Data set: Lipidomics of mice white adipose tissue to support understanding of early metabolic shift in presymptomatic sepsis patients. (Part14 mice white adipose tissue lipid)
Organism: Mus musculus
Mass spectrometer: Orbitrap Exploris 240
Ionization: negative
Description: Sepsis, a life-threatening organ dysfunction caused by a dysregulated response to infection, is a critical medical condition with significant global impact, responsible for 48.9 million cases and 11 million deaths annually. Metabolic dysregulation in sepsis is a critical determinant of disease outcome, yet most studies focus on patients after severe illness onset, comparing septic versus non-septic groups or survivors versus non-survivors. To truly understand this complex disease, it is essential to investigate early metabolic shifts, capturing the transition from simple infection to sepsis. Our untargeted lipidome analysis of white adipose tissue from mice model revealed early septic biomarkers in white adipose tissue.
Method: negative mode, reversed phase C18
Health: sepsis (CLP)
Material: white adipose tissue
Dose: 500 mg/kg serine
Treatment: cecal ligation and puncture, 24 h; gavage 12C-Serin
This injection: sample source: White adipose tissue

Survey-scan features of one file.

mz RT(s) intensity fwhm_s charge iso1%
219.060 40 1.3e5 6 - -
242.176 40 1.2e5 5 - -
327.015 40 1.6e5 5 - -
610.015 41 2.2e5 4 1 46
490.994 42 1.1e5 5 - -
341.048 42 2.2e5 8 - -
229.874 42 1.5e5 9 - -
210.950 43 5.9e5 10 - -
401.950 43 3.0e5 3 - -
407.940 43 2.5e5 3 - -
426.952 43 2.4e5 4 - -
433.006 43 1.9e5 3 - -
317.037 43 1.7e5 3 - -
411.979 43 1.5e5 3 - -
461.019 43 1.3e5 5 - -
443.916 43 1.3e5 2 - -
300.963 44 1.1e6 4 - -
302.961 44 8.0e5 4 - -
439.922 44 7.0e5 3 1 26
684.034 44 5.7e5 3 1 61
323.969 44 3.7e5 4 - -
479.944 44 2.3e5 6 - -
304.958 44 2.0e5 4 - -
351.034 44 1.6e5 5 - -
269.000 44 1.1e5 4 - -
298.047 44 9.7e5 4 - -
299.044 44 6.8e5 4 - -
420.250 44 5.0e5 4 - -
374.245 44 3.6e5 5 - -
267.002 44 2.5e5 3 - -
373.045 44 1.6e5 5 - -
210.884 44 1.2e5 5 - -
433.964 45 1.1e6 5 1 29
297.107 45 5.4e5 3 - -
203.074 45 4.7e5 3 - -
538.062 45 4.0e5 3 - -
434.872 45 3.6e5 18 - -
209.155 45 3.5e5 4 - -
540.059 45 3.0e5 4 - -
253.144 45 2.6e5 4 - -
570.846 45 2.4e5 44 - -
465.982 45 2.2e5 4 - -
384.949 45 2.1e5 7 - -
325.967 45 1.9e5 5 - -
632.817 45 1.7e5 14 - -
227.495 45 1.4e5 8 - -
381.987 46 8.8e5 5 - -
574.038 46 6.4e5 3 1 37
338.984 46 5.8e5 5 - -
405.010 46 5.7e5 5 - -
226.007 46 5.5e5 3 - -
240.058 46 5.4e5 4 - -
315.058 46 4.1e5 3 - -
322.982 46 3.6e5 5 - -
371.041 46 3.5e5 6 - -
227.005 46 3.3e5 3 - -
417.961 46 3.2e5 9 - -
404.150 46 3.1e5 3 - -
398.036 46 2.3e5 5 - -
670.252 46 2.2e5 5 - -
368.919 46 1.8e5 6 - -
431.967 46 1.6e5 6 - -
700.804 46 1.3e5 14 - -
429.049 46 1.3e5 4 - -
338.060 46 1.2e5 4 - -
423.936 46 9.2e5 5 1 36
203.087 46 8.8e5 7 - -
449.951 46 8.4e5 3 1 24
327.034 46 7.5e5 5 1 18
399.035 46 6.6e5 5 1 27
241.057 46 6.2e5 3 - -
339.056 46 5.3e5 3 - -
459.980 46 4.7e5 6 - -
577.044 46 4.5e5 5 - -
451.969 46 4.0e5 6 - -
400.972 46 2.8e5 5 - -
502.859 46 2.8e5 41 - -
201.071 46 2.6e5 7 - -
339.992 46 1.8e5 5 - -
476.011 46 1.7e5 5 - -
427.990 46 1.7e5 8 - -
310.870 46 1.6e5 13 - -
456.991 46 1.5e5 7 - -
388.005 46 1.4e5 6 - -
227.491 46 1.2e5 4 - -
321.982 47 9.3e5 5 - -
377.946 47 6.3e5 5 - -
328.955 47 6.1e5 5 - -
330.953 47 3.3e5 5 - -
388.927 47 2.1e5 6 - -
369.080 47 1.2e5 5 - -
367.918 48 9.7e5 5 - -
396.959 48 8.2e5 5 1 25
386.931 48 4.7e5 3 - -
361.929 48 4.4e5 4 - -
265.148 48 3.4e5 4 - -
441.940 48 2.8e5 5 - -
329.963 48 2.0e5 4 - -
390.943 48 1.7e5 5 - -
518.058 48 1.3e5 4 - -
297.153 48 3.7e5 6 - -
261.114 48 1.6e5 3 - -
293.087 49 1.6e5 5 - -
463.910 49 1.2e5 5 - -
371.066 49 1.0e6 4 1 29
285.065 49 7.5e5 3 - -
391.963 49 5.8e5 4 1 28
612.024 49 5.7e5 3 1 44
451.016 49 5.3e5 3 - -
403.895 49 5.1e5 5 1 23
622.052 49 5.0e5 2 1 63
434.010 49 4.0e5 5 - -
513.940 49 2.6e5 11 - -
461.909 49 2.4e5 3 - -
367.987 49 2.2e5 3 - -
638.834 49 1.4e5 21 - -
511.988 49 1.4e5 3 - -
423.982 49 1.2e5 3 - -
487.993 50 8.7e5 7 1 36
413.924 50 6.0e5 4 1 24
415.086 50 5.7e5 4 1 26
401.992 50 5.2e5 3 1 32
682.055 50 4.6e5 5 1 67
469.941 50 4.5e5 3 - -
607.986 50 4.2e5 3 - -
407.933 50 3.6e5 5 - -
283.067 50 3.6e5 3 - -
417.046 50 3.4e5 4 1 29
459.912 50 2.8e5 3 - -
469.021 50 2.7e5 3 - -
445.041 50 2.6e5 3 - -
637.026 50 2.5e5 3 - -
444.040 50 2.4e5 4 - -
471.938 50 1.9e5 4 - -
432.936 50 1.8e5 3 - -
567.100 50 1.6e5 3 - -
664.002 50 1.5e5 3 - -
530.087 51 1.1e6 3 - -
540.115 51 8.7e5 3 - -
511.162 51 6.9e5 3 - -
532.084 51 5.4e5 3 1 28
423.952 51 1.2e5 3 - -
481.959 51 1.2e5 3 - -
325.996 51 8.9e5 3 - -
336.025 51 6.2e5 3 - -
327.993 51 5.9e5 3 - -
414.995 51 3.0e5 4 - -
346.054 51 2.9e5 3 - -
338.022 51 2.2e5 3 - -
459.040 53 9.3e5 8 1 34
642.033 53 9.0e5 3 - -
311.169 53 7.3e5 6 1 18
568.128 53 6.3e5 2 - -
644.031 53 5.5e5 2 - -
623.109 53 4.5e5 3 - -
232.764 53 2.8e5 26 - -
421.227 53 2.6e5 4 - -
451.966 53 1.0e6 4 1 22
445.976 53 9.6e5 4 1 30
299.026 53 8.1e5 5 1 24
606.056 53 7.7e5 3 1 61
313.078 53 7.7e5 3 1 23
470.978 53 7.0e5 4 1 29
456.005 53 6.4e5 4 - -
507.983 53 6.0e5 3 1 31
497.954 53 5.8e5 4 - -
297.047 53 5.0e5 5 1 33
460.950 53 4.6e5 3 1 44
525.988 53 4.2e5 5 1 31
473.054 53 3.9e5 3 1 33
716.052 53 3.7e5 3 1 57
497.034 53 3.3e5 4 - -
515.960 53 2.8e5 4 - -
756.073 53 2.8e5 3 1 59
499.952 53 2.7e5 4 - -
479.030 53 2.7e5 3 - -
401.052 53 2.6e5 4 - -
697.128 53 2.5e5 2 - -
474.991 53 2.5e5 3 1 46
472.054 53 2.3e5 3 - -
396.001 53 1.9e5 4 - -
679.081 53 1.8e5 2 - -
403.048 53 1.7e5 3 - -
464.962 53 1.6e5 4 - -
433.043 53 1.5e5 3 - -
255.770 53 1.4e5 16 - -
462.024 53 1.2e5 5 - -
517.958 53 1.2e5 7 - -
740.042 54 4.0e5 2 - -
535.019 54 1.9e5 5 - -
481.951 54 1.7e5 3 - -
489.014 55 4.8e5 3 1 36
507.939 55 2.9e5 4 - -
497.910 55 1.9e5 3 - -
499.907 55 1.6e5 3 - -
209.013 55 8.6e5 3 - -
666.059 55 7.6e5 3 1 47
431.961 55 1.7e5 3 - -
210.012 55 1.6e5 3 - -
427.922 56 2.1e5 3 - -
456.963 56 1.1e5 3 - -
205.840 57 3.6e5 14 - -
683.074 58 2.3e5 3 - -
473.073 58 2.2e5 5 1 39
491.998 58 1.7e5 4 1 33
325.184 59 6.2e5 6 1 20
224.027 59 3.4e5 5 - -
225.025 59 2.2e5 5 - -
402.974 59 1.7e5 6 1 21
293.179 59 1.5e5 3 - -
233.155 59 1.9e5 5 - -
547.960 59 1.2e5 5 - -
562.012 60 3.8e5 5 1 42
551.984 60 3.7e5 6 1 45
533.059 60 3.5e5 6 1 31
501.100 60 1.9e5 4 - -
537.931 60 1.3e5 7 - -
239.949 60 1.2e5 9 - -
517.968 61 6.8e5 3 1 38
498.911 61 2.4e5 3 - -
225.897 61 1.7e5 13 - -
740.042 61 1.5e5 3 - -
519.006 61 1.5e5 5 - -
741.043 61 1.3e5 3 1 57
489.049 61 2.9e5 4 1 40
507.974 61 2.8e5 3 1 37
359.084 61 2.1e5 7 1 35
474.996 61 2.0e5 7 - -
229.874 61 1.6e5 11 - -
229.921 61 1.3e5 10 - -
209.834 61 1.2e5 11 - -
518.003 61 1.2e5 3 - -
475.917 61 1.2e5 3 - -
219.845 62 5.5e5 10 - -
493.923 62 1.4e5 3 1 43
257.819 62 1.2e5 12 - -
475.053 63 2.5e5 3 - -
565.012 63 1.8e5 2 1 42
483.948 63 1.1e5 3 - -
533.998 63 1.0e6 3 1 32
756.072 63 2.9e5 3 - -
293.212 63 2.5e5 5 - -
477.049 63 2.4e5 3 - -
295.228 63 1.6e5 3 - -
758.072 63 1.3e5 2 - -
425.053 64 7.2e5 3 1 28
517.935 64 6.4e5 3 - -
551.913 64 2.9e5 3 - -
754.094 64 2.2e5 3 1 78
203.087 65 7.7e5 4 - -
530.024 65 6.2e5 5 1 36
801.139 65 5.0e5 2 1 69
203.074 65 2.8e5 3 - -
546.074 65 2.1e5 5 - -
375.025 65 1.2e5 5 - -
814.061 65 1.1e6 3 1 67
845.164 65 9.1e5 3 1 73
571.973 65 7.1e5 5 1 37
582.002 65 6.5e5 5 1 41
534.969 65 6.4e5 4 1 43
564.330 65 6.3e5 3 1 28
517.970 65 5.8e5 4 1 42
547.073 65 4.8e5 5 - -
553.048 65 3.7e5 3 1 37
826.116 65 3.7e5 3 1 73
477.068 65 3.0e5 3 - -
519.078 65 2.6e5 5 - -
510.937 65 2.6e5 5 - -
475.071 65 2.6e5 5 - -
470.020 65 2.5e5 3 - -
501.904 65 1.9e5 5 - -
565.998 65 1.8e5 5 - -
201.071 65 1.6e5 4 - -
576.027 65 1.4e5 4 - -
227.494 65 1.2e5 5 - -
519.995 66 1.1e6 5 1 35
497.910 66 6.3e5 4 1 42
544.997 66 5.9e5 4 1 46
509.966 66 4.8e5 5 - -
552.273 66 4.6e5 3 1 35
500.278 66 4.3e5 3 1 25
571.054 66 4.0e5 5 1 42
600.007 66 4.0e5 5 - -
547.939 66 3.6e5 5 1 31
589.979 66 3.3e5 4 1 55
549.010 66 2.7e5 5 1 47
551.934 66 1.9e5 3 - -
221.155 67 3.8e5 3 - -
339.200 67 3.0e5 8 - -
419.050 67 1.9e5 3 - -
543.915 67 1.8e5 3 1 41
553.947 68 1.3e5 3 - -
551.983 69 3.9e5 7 1 38
562.012 69 2.7e5 7 1 32
528.273 69 6.9e5 4 1 31
221.842 70 4.2e5 18 - -
609.038 71 6.4e5 3 1 44
617.934 71 3.0e5 3 1 34
627.963 71 1.5e5 3 1 40
215.868 71 3.6e5 18 - -
204.974 71 1.7e5 17 - -
551.051 72 1.3e5 3 - -
207.837 72 4.4e5 18 - -
225.897 72 1.9e5 19 - -
209.834 72 1.7e5 17 - -
297.047 73 2.5e5 4 - -
257.819 74 1.3e5 18 - -
626.002 74 2.4e5 5 1 55
636.031 74 2.1e5 3 1 53
607.077 74 1.8e5 4 1 51
341.049 75 2.8e5 20 - -
501.941 76 2.5e5 4 1 32
497.946 76 1.0e6 3 1 36
283.031 76 4.7e5 4 - -
505.980 76 1.8e5 4 1 29
573.926 76 1.7e5 4 1 42
205.840 77 4.5e5 19 - -
563.033 77 3.8e5 4 1 36
217.866 77 2.7e5 17 - -
571.929 77 2.1e5 4 - -
231.918 77 1.2e5 18 - -
219.845 78 6.5e5 18 - -
303.939 78 1.3e5 16 - -
502.137 78 1.2e5 17 1 36
221.025 78 3.1e5 20 - -
299.002 78 2.1e5 30 - -
255.822 78 1.4e5 17 - -
256.955 79 5.7e5 34 - -
229.921 79 1.6e5 18 - -
207.976 79 1.4e5 19 - -
473.282 79 1.2e5 3 - -
261.892 79 1.2e5 17 - -
210.950 80 7.0e5 20 - -
239.949 80 1.5e5 18 - -
530.024 80 1.5e5 5 1 30
472.082 80 1.1e5 4 - -
562.012 81 1.0e6 3 1 40
579.064 81 6.5e5 3 1 40
499.072 81 4.3e5 3 1 43
597.988 81 4.2e5 3 1 39
417.135 81 3.9e5 3 1 31
591.954 81 2.9e5 3 1 28
463.095 81 2.8e5 3 - -
544.997 81 2.2e5 6 1 44
904.111 81 2.1e5 3 1 63
549.988 81 1.4e5 3 - -
526.090 81 1.3e5 3 - -
515.956 82 4.9e5 6 1 32
540.330 82 4.1e5 4 1 29
426.031 82 3.4e5 4 1 27
436.059 82 3.3e5 3 1 21
519.996 82 3.2e5 6 - -
581.999 82 2.0e5 4 1 44
563.068 82 1.7e5 3 1 48
828.113 82 1.7e5 5 - -
829.113 82 1.5e5 4 1 81
446.087 82 1.2e5 3 - -
571.971 82 1.8e5 5 1 39
534.968 82 1.8e5 5 1 40
229.874 83 1.8e5 18 - -
571.054 83 1.2e5 4 - -
575.924 84 3.8e5 3 - -
493.242 84 2.3e5 20 - -
549.014 84 1.7e5 4 - -
569.936 84 1.4e5 3 - -
902.131 84 5.1e5 3 1 80
225.008 85 9.9e5 4 - -
621.092 85 6.6e5 6 1 52
448.064 85 5.4e5 3 - -
962.098 85 5.0e5 4 - -
663.997 85 4.4e5 6 - -
964.096 85 3.3e5 3 - -
449.061 85 2.9e5 5 - -
299.044 85 2.3e5 8 - -
227.005 85 1.3e5 3 - -
627.067 86 6.7e5 4 1 37
974.154 86 6.5e5 4 1 95
604.043 86 5.9e5 5 1 49
549.091 86 5.2e5 5 1 35
507.121 86 4.1e5 3 1 36
593.097 86 3.4e5 5 1 50
572.384 86 2.9e5 5 - -
620.092 86 2.8e5 6 - -
533.117 86 2.8e5 3 - -
1035.133 86 2.3e5 5 1 67
640.017 86 2.3e5 6 1 54
703.347 86 2.2e5 5 - -
641.377 86 2.1e5 4 - -
1020.158 86 2.1e5 5 - -
551.012 86 2.0e5 5 - -
649.988 86 1.7e5 5 - -
227.493 86 1.7e5 5 - -
226.007 86 1.6e5 3 - -
650.046 86 1.5e5 5 - -
568.015 86 1.3e5 4 - -
201.071 86 1.3e5 5 - -
645.992 86 1.1e6 5 1 45
225.025 86 1.0e6 4 - -
656.021 86 9.7e5 5 - -
623.954 86 8.8e5 6 1 46
